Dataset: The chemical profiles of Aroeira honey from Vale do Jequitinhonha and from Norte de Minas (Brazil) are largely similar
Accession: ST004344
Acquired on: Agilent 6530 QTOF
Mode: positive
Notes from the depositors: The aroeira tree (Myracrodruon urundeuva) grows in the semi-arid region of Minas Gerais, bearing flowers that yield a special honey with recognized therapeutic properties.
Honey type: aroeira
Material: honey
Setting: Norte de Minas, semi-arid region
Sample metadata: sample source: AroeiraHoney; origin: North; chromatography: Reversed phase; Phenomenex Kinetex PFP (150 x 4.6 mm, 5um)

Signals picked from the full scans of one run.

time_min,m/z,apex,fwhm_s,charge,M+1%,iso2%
2.68,1047.294,1.9e3,6,-,-,-
2.68,205.083,1.6e3,9,-,-,-
2.68,318.130,1.4e3,9,-,-,-
2.68,1083.269,1.3e3,5,-,-,-
2.68,309.133,1.2e3,4,-,-,-
2.68,522.210,1.2e3,4,-,-,-
2.68,149.056,1.1e3,3,-,-,-
2.68,127.070,1.1e3,4,-,-,-
2.68,234.135,4.0e3,4,-,-,-
2.68,439.054,3.1e3,8,-,-,-
2.68,248.114,3.0e3,5,-,-,-
2.68,289.002,2.8e3,13,-,-,-
2.68,396.187,2.3e3,3,-,-,-
2.68,394.172,2.3e3,4,-,-,-
2.68,416.166,2.2e3,3,-,-,-
2.68,114.091,2.0e3,9,-,-,-
2.68,158.082,1.9e3,13,-,-,-
2.68,316.120,1.8e3,3,-,-,-
2.68,901.214,1.8e3,7,1,51,-
2.68,292.140,1.7e3,6,-,-,-
2.68,761.228,1.7e3,3,-,-,-
2.68,513.122,1.6e3,4,-,-,-
2.68,287.123,1.4e3,5,-,-,-
2.68,382.142,1.3e3,3,-,-,-
2.68,306.156,1.3e3,5,-,-,-
2.68,266.123,1.2e3,3,-,-,-
2.68,531.145,1.2e3,3,-,-,-
2.68,376.160,1.2e3,3,-,-,-
2.69,705.185,4.2e3,9,-,-,-
2.69,264.076,3.6e3,6,2,40,-
2.69,451.109,3.6e3,6,-,-,-
2.69,378.176,3.4e3,4,-,-,-
2.69,739.160,2.5e3,9,-,-,-
2.69,286.129,1.5e3,3,-,-,-
2.69,453.116,1.4e3,3,-,-,-
2.69,558.092,1.3e3,12,-,-,-
2.69,135.045,1.2e3,6,-,-,-
2.69,298.105,1.1e3,4,-,-,-
2.70,579.101,4.4e3,12,-,-,-
2.70,261.030,4.0e3,9,-,-,-
2.70,110.061,3.3e3,7,-,-,-
2.70,354.106,3.2e3,9,2,39,-
2.70,136.040,2.5e3,3,-,-,-
2.70,721.149,2.3e3,3,-,-,-
2.70,318.154,1.8e3,5,-,-,-
2.70,275.993,1.7e3,11,-,-,-
2.70,407.104,1.4e3,6,-,-,-
2.70,622.171,1.4e3,6,2,65,-
2.70,146.055,1.3e3,16,-,-,-
2.70,396.034,1.2e3,12,-,-,-
2.70,589.131,1.2e3,14,-,-,-
2.70,741.160,1.1e3,7,-,-,-
2.70,595.073,1.0e3,15,-,-,-
2.71,664.205,4.3e3,3,-,-,-
2.71,146.117,4.2e3,2,-,-,-
2.71,444.126,4.0e3,6,2,27,-
2.71,397.043,3.9e3,7,-,-,-
2.71,502.153,3.3e3,5,-,-,-
2.71,361.078,2.0e3,7,-,-,-
2.71,229.029,2.0e3,10,-,-,-
2.71,379.033,1.8e3,7,-,-,-
2.71,125.046,1.8e3,4,-,-,-
2.71,548.151,1.5e3,11,-,-,-
2.71,921.216,1.5e3,6,-,-,-
2.72,273.073,3.1e3,9,-,-,-
2.72,146.023,2.5e3,15,-,-,-
2.72,200.546,1.8e3,4,-,-,-
2.72,273.026,1.7e3,4,-,-,-
2.72,125.048,1.7e3,7,-,-,-
2.72,272.966,1.6e3,3,-,-,-
2.72,168.958,1.5e3,14,-,-,-
2.72,369.031,1.3e3,12,-,-,-
2.72,275.159,1.3e3,5,-,-,-
2.72,144.102,1.3e3,5,-,-,-
2.72,112.995,1.1e3,3,-,-,-
2.72,301.106,1.1e3,4,-,-,-
2.73,198.969,4.1e3,22,-,-,-
2.73,307.011,3.6e3,15,-,-,-
2.73,245.052,2.9e3,10,-,-,-
2.73,124.992,2.8e3,22,-,-,-
2.73,289.053,2.7e3,7,-,-,-
2.73,641.099,1.9e3,8,-,-,-
2.73,243.018,1.8e3,12,-,-,-
2.73,759.164,1.8e3,9,-,-,-
2.73,205.030,1.8e3,14,-,-,-
2.73,271.042,1.6e3,14,-,-,-
2.73,279.001,1.4e3,7,-,-,-
2.74,169.008,4.0e3,25,-,-,-
2.74,234.990,3.5e3,19,-,-,-
2.74,291.040,2.7e3,21,-,-,-
2.74,199.019,1.7e3,13,-,-,-
2.74,174.045,1.6e3,8,-,-,-
2.74,263.562,1.4e3,6,-,-,-
2.74,497.059,1.3e3,4,-,-,-
2.74,495.020,1.3e3,12,-,-,-
2.74,577.105,1.2e3,10,-,-,-
2.74,657.071,1.2e3,8,-,-,-
2.74,367.166,1.1e3,6,-,-,-
2.74,128.956,1.0e3,4,-,-,-
2.74,387.041,9.9e2,7,-,-,-
2.74,182.997,4.5e3,17,-,-,-
2.74,360.153,4.1e3,11,-,-,-
2.74,433.021,3.7e3,14,-,-,-
2.74,145.010,3.0e3,19,-,-,-
2.74,277.050,2.8e3,10,-,-,-
2.74,331.061,2.6e3,15,-,-,-
2.74,368.112,2.1e3,14,-,-,-
2.74,183.047,1.5e3,8,-,-,-
2.74,127.073,1.4e3,20,-,-,-
2.74,265.055,1.3e3,8,-,-,-
2.74,201.046,1.2e3,6,-,-,-
2.74,885.239,1.1e3,8,-,-,-
2.74,415.054,1.1e3,3,-,-,-
2.74,217.981,1.0e3,7,-,-,-
2.75,191.541,3.7e3,11,2,38,-
2.75,295.012,2.6e3,7,-,-,-
2.75,152.023,1.7e3,10,-,-,-
2.75,275.069,1.5e3,3,-,-,-
2.75,283.041,1.4e3,15,-,-,-
2.75,301.052,1.4e3,17,-,-,-
2.75,325.070,1.3e3,13,-,-,-
2.75,386.096,1.2e3,10,-,-,-
2.75,186.075,1.2e3,10,-,-,-
2.76,152.986,3.7e3,18,-,-,-
2.76,187.019,3.6e3,21,-,-,-
2.76,342.141,2.2e3,12,-,-,-
2.76,581.097,1.7e3,14,-,-,-
2.76,435.018,1.6e3,9,-,-,-
2.76,599.108,1.2e3,13,-,-,-
2.77,219.018,3.9e3,29,-,-,-
2.77,321.050,2.3e3,14,-,-,-
2.77,101.007,1.9e3,19,-,-,-
2.77,233.122,1.5e3,8,-,-,-
2.77,207.029,1.5e3,11,-,-,-
2.77,111.007,1.0e3,8,-,-,-
2.77,163.040,9.8e2,4,-,-,-
2.78,114.948,4.2e3,29,-,-,-
2.78,106.066,3.9e3,3,-,-,-
2.78,597.110,2.5e3,18,-,-,-
2.78,170.036,1.5e3,10,-,-,-
2.78,175.020,1.4e3,10,-,-,-
2.78,193.036,1.1e3,8,-,-,-
2.78,132.101,1.0e3,8,-,-,-
2.79,167.022,2.8e3,19,-,-,-
2.79,173.029,2.2e3,13,-,-,-
2.79,114.997,1.9e3,18,-,-,-
2.79,149.061,1.6e3,6,-,-,-
2.79,585.116,1.4e3,10,-,-,-
2.79,176.968,1.1e3,5,-,-,-
2.79,436.060,9.9e2,8,-,-,-
2.79,296.077,4.4e3,6,2,21,-
2.79,295.012,2.0e3,11,-,-,-
2.79,156.959,1.8e3,15,-,-,-
2.79,265.051,1.4e3,8,-,-,-
2.79,114.059,1.2e3,5,-,-,-
2.79,310.141,1.1e3,5,-,-,-
2.79,691.201,1.1e3,6,-,-,-
2.80,189.008,3.5e3,4,-,-,-
2.80,215.050,3.4e3,6,-,-,-
2.80,307.061,2.5e3,12,-,-,-
2.80,309.048,1.9e3,10,-,-,-
2.80,295.062,1.7e3,11,-,-,-
2.80,525.146,1.5e3,4,-,-,-
2.80,157.047,1.2e3,6,-,-,-
2.80,367.033,1.1e3,8,-,-,-
2.80,204.979,1.0e3,12,-,-,-
2.81,206.045,4.3e3,6,-,-,-
2.81,230.055,1.7e3,3,-,-,-
2.81,397.094,1.6e3,5,-,-,-
2.81,142.944,1.2e3,5,-,-,-
2.81,200.089,1.1e3,8,-,-,-
2.82,112.051,4.1e3,5,-,-,-
2.82,415.105,1.8e3,3,-,-,-
2.82,128.985,1.7e3,9,-,-,-
2.82,244.942,1.7e3,50,-,-,-
2.82,112.993,1.4e3,14,-,-,-
2.82,377.101,1.3e3,5,-,-,-
2.82,439.050,1.2e3,5,-,-,-
2.82,198.052,1.2e3,4,-,-,-
2.82,139.013,1.1e3,9,-,-,-
2.82,351.069,1.1e3,3,-,-,-
2.82,608.189,1.0e3,4,-,-,-
2.83,292.140,4.0e3,9,-,-,-
2.83,125.020,3.1e3,8,-,-,-
2.83,198.089,2.3e3,9,-,-,-
2.83,272.967,1.7e3,4,-,-,-
2.83,325.022,1.6e3,10,-,-,-
2.83,286.093,1.6e3,19,-,-,-
2.83,137.017,1.6e3,12,-,-,-
2.83,441.180,1.3e3,10,-,-,-
2.83,136.991,1.2e3,15,-,-,-
2.83,248.114,1.1e3,8,-,-,-
2.83,300.978,1.1e3,5,-,-,-
2.83,439.143,1.1e3,4,-,-,-
2.84,280.131,2.1e3,7,-,-,-
2.84,131.017,1.4e3,11,-,-,-
2.84,140.023,1.0e3,3,-,-,-
2.85,189.010,3.6e3,8,-,-,-
2.85,249.032,2.1e3,8,-,-,-
2.85,393.100,1.8e3,25,-,-,-
2.85,287.072,1.8e3,5,-,-,-
2.85,390.138,1.6e3,6,-,-,-
2.85,110.012,1.6e3,11,-,-,-
2.85,205.058,1.5e3,3,-,-,-
2.85,427.075,1.4e3,35,-,-,-
2.85,244.944,1.3e3,6,-,-,-
2.85,133.050,1.3e3,8,-,-,-
2.85,325.116,1.2e3,4,-,-,-
2.85,525.140,1.1e3,8,-,-,-
2.85,415.053,1.1e3,2,-,-,-
2.85,511.168,1.0e3,5,-,-,-
2.85,183.022,9.9e2,8,-,-,-
2.85,112.076,2.2e3,18,-,-,-
2.85,465.066,1.6e3,7,-,-,-
2.85,453.028,1.4e3,19,-,-,-
2.85,215.018,1.2e3,6,-,-,-
2.85,229.032,1.2e3,3,-,-,-
2.85,479.044,1.2e3,12,-,-,-
2.85,200.545,1.2e3,4,-,-,-
2.85,301.019,1.1e3,5,-,-,-
2.86,126.948,4.6e3,30,-,-,-
2.86,110.049,2.5e3,5,-,-,-
2.86,319.063,2.2e3,10,-,-,-
2.86,422.165,2.2e3,12,-,-,-
2.86,126.970,1.9e3,27,-,-,-
2.86,241.029,1.7e3,11,-,-,-
2.86,159.023,1.6e3,18,-,-,-
2.86,364.092,1.5e3,18,-,-,-
2.86,171.026,1.4e3,3,-,-,-
2.86,361.080,1.1e3,5,-,-,-
2.87,125.071,3.4e3,12,-,-,-
2.87,277.051,2.5e3,7,-,-,-
2.87,140.986,2.4e3,36,-,-,-
2.87,417.048,1.7e3,22,-,-,-
2.87,188.092,1.5e3,15,-,-,-
2.87,144.025,1.3e3,7,-,-,-
2.87,129.012,1.2e3,10,-,-,-
2.87,176.970,1.2e3,6,-,-,-
2.87,436.064,1.1e3,5,-,-,-
2.87,210.970,1.0e3,11,-,-,-
2.87,305.136,1.0e3,15,-,-,-
2.88,296.125,3.9e3,10,-,-,-
2.88,158.081,2.1e3,6,-,-,-
2.88,272.965,2.0e3,24,-,-,-
2.88,301.015,1.4e3,28,-,-,-
2.88,280.997,1.1e3,11,-,-,-
2.88,411.093,1.0e3,9,-,-,-
2.89,124.040,3.3e3,9,-,-,-
2.89,541.173,3.3e3,11,-,-,-
2.89,279.039,2.5e3,24,-,-,-
2.89,497.058,2.3e3,25,-,-,-
2.89,437.126,1.6e3,17,-,-,-
2.89,230.102,1.3e3,12,-,-,-
2.89,172.098,1.2e3,17,-,-,-
2.89,257.061,1.2e3,4,-,-,-
2.89,234.146,1.0e3,3,-,-,-
2.89,151.038,1.0e3,4,-,-,-
2.90,335.130,1.9e3,9,-,-,-
2.90,140.963,1.6e3,14,-,-,-
2.90,142.993,1.3e3,10,-,-,-
2.90,113.023,1.1e3,31,-,-,-
2.90,252.958,1.9e3,5,-,-,-
2.90,332.967,1.6e3,24,-,-,-
2.90,309.052,1.5e3,5,-,-,-
2.90,229.028,1.4e3,8,-,-,-
2.90,313.101,1.3e3,8,-,-,-
2.90,436.060,1.1e3,16,-,-,-
2.90,212.054,1.0e3,5,-,-,-
2.91,451.030,2.7e3,24,-,-,-
2.91,122.097,2.0e3,11,-,-,-
2.91,175.017,1.4e3,7,-,-,-
2.91,394.171,1.1e3,12,-,-,-
2.91,382.145,1.1e3,16,-,-,-
2.91,231.017,1.0e3,14,-,-,-
2.91,337.020,9.8e2,4,-,-,-
2.92,161.029,1.8e3,6,-,-,-
2.92,249.037,1.6e3,5,-,-,-
2.92,142.086,1.4e3,12,-,-,-
2.92,399.080,1.3e3,8,-,-,-
2.92,200.548,1.3e3,7,-,-,-
2.92,279.156,1.1e3,3,-,-,-
2.93,244.120,2.1e3,6,-,-,-
2.93,180.067,1.3e3,6,-,-,-
2.93,207.027,1.2e3,12,-,-,-
2.93,236.993,1.0e3,4,-,-,-
2.93,129.055,1.0e3,21,-,-,-
2.93,211.020,9.8e2,6,-,-,-
2.94,130.993,2.1e3,25,-,-,-
2.94,333.079,1.4e3,6,-,-,-
2.94,205.027,1.1e3,3,-,-,-
2.94,100.957,1.0e3,4,-,-,-
2.94,215.014,1.0e3,16,-,-,-
2.94,142.946,1.0e3,16,-,-,-
2.95,185.040,3.1e3,22,-,-,-
2.95,263.062,1.9e3,9,-,-,-
2.95,288.108,1.6e3,5,-,-,-
2.95,173.028,1.6e3,6,-,-,-
2.95,241.024,1.4e3,5,-,-,-
2.95,350.114,1.2e3,15,-,-,-
2.95,136.075,1.2e3,7,-,-,-
2.95,289.005,1.1e3,4,-,-,-
2.95,263.130,9.9e2,4,-,-,-
2.95,259.081,2.3e3,9,-,-,-
2.95,289.049,1.3e3,5,-,-,-
2.95,164.986,1.0e3,17,-,-,-
2.96,379.177,1.5e3,3,-,-,-
2.96,409.132,1.5e3,13,-,-,-
2.96,383.077,1.3e3,3,-,-,-
2.96,137.016,1.2e3,7,-,-,-
2.96,212.924,1.2e3,20,-,-,-
2.96,183.027,1.1e3,8,-,-,-
2.97,255.268,1.3e3,3,-,-,-
2.98,437.056,2.8e3,26,1,20,-
2.98,360.160,1.5e3,14,-,-,-
2.98,322.149,1.3e3,12,-,-,-
2.98,243.017,1.0e3,6,-,-,-
2.99,126.091,4.3e3,6,-,-,-
2.99,126.056,3.2e3,8,-,-,-
2.99,302.144,2.7e3,13,-,-,-
2.99,247.079,2.1e3,7,-,-,-
2.99,249.042,1.4e3,7,-,-,-
2.99,241.027,1.3e3,5,-,-,-
2.99,168.959,1.2e3,22,-,-,-
3.00,145.008,2.1e3,14,-,-,-
3.00,351.070,1.0e3,7,-,-,-
3.01,305.084,4.0e3,17,-,-,-
3.01,252.956,2.3e3,12,-,-,-
3.01,622.254,1.4e3,4,-,-,-
3.01,437.123,1.3e3,4,-,-,-
3.01,110.008,1.2e3,6,-,-,-
3.01,154.088,1.1e3,10,-,-,-
3.01,465.122,1.1e3,10,-,-,-
3.01,382.087,1.1e3,5,-,-,-
3.01,150.076,1.9e3,6,-,-,-
3.01,279.159,1.7e3,10,-,-,-
3.01,171.022,1.1e3,13,-,-,-
3.01,233.029,1.1e3,6,-,-,-
3.02,333.117,3.1e3,5,-,-,-
3.02,150.079,1.8e3,7,-,-,-
3.02,144.981,1.5e3,37,-,-,-
3.02,239.014,1.2e3,13,-,-,-
3.02,280.996,1.2e3,8,-,-,-
3.02,291.037,1.0e3,5,-,-,-
3.03,205.058,1.3e3,4,-,-,-
3.03,174.112,1.2e3,4,-,-,-
3.03,295.010,1.2e3,5,-,-,-
3.03,479.047,1.0e3,6,-,-,-
3.03,204.087,9.8e2,6,-,-,-
3.04,112.078,1.7e3,8,-,-,-
3.04,287.075,1.5e3,22,-,-,-
3.04,302.084,1.4e3,6,-,-,-
3.04,419.313,9.9e2,5,-,-,-
3.05,265.024,3.8e3,33,-,-,-
3.05,316.995,2.9e3,28,-,-,-
3.06,144.066,4.2e3,4,-,-,-
3.06,259.039,2.5e3,6,-,-,-
3.06,254.996,2.1e3,19,-,-,-
3.06,202.107,1.3e3,11,-,-,-
3.06,167.026,1.5e3,5,-,-,-
3.07,398.202,1.3e3,9,-,-,-
3.07,114.060,1.0e3,5,-,-,-
3.07,152.070,1.0e3,6,-,-,-
3.08,511.157,1.0e3,11,-,-,-
3.09,124.040,3.8e3,5,-,-,-
3.09,167.031,1.5e3,19,-,-,-
3.09,377.106,1.4e3,9,-,-,-
3.09,189.015,1.3e3,8,-,-,-
3.10,314.086,1.7e3,5,-,-,-
3.10,392.286,9.8e2,24,-,-,-
3.11,408.126,1.2e3,7,-,-,-
3.11,276.078,1.1e3,8,-,-,-
3.11,136.991,1.0e3,5,-,-,-
3.12,298.115,2.4e3,9,-,-,-
3.12,249.042,1.8e3,5,-,-,-
3.12,156.103,1.8e3,7,-,-,-
3.12,246.132,1.0e3,6,-,-,-
3.12,114.056,9.9e2,5,-,-,-
3.12,182.997,1.7e3,13,-,-,-
3.12,156.101,1.3e3,7,-,-,-
3.12,247.042,1.3e3,9,-,-,-
3.12,465.123,9.8e2,6,-,-,-
3.13,198.113,2.1e3,11,-,-,-
3.13,180.975,1.5e3,8,-,-,-
3.14,349.068,1.6e3,9,-,-,-
3.14,138.964,1.5e3,17,-,-,-
3.15,134.891,1.2e3,3,-,-,-
3.16,242.062,1.0e3,4,-,-,-
3.17,122.097,2.6e3,4,-,-,-
3.17,305.086,2.3e3,6,-,-,-
3.17,109.944,1.3e3,4,-,-,-
3.17,349.076,1.1e3,5,-,-,-
3.17,331.100,1.1e3,18,-,-,-
3.17,281.143,3.5e3,9,1,19,-
3.17,264.134,3.1e3,9,-,-,-
3.17,329.171,1.2e3,11,-,-,-
3.17,114.091,1.1e3,11,-,-,-
3.17,207.030,1.0e3,7,-,-,-
3.19,161.065,2.9e3,11,-,-,-
3.19,303.120,1.3e3,8,-,-,-
3.19,109.101,1.1e3,12,-,-,-
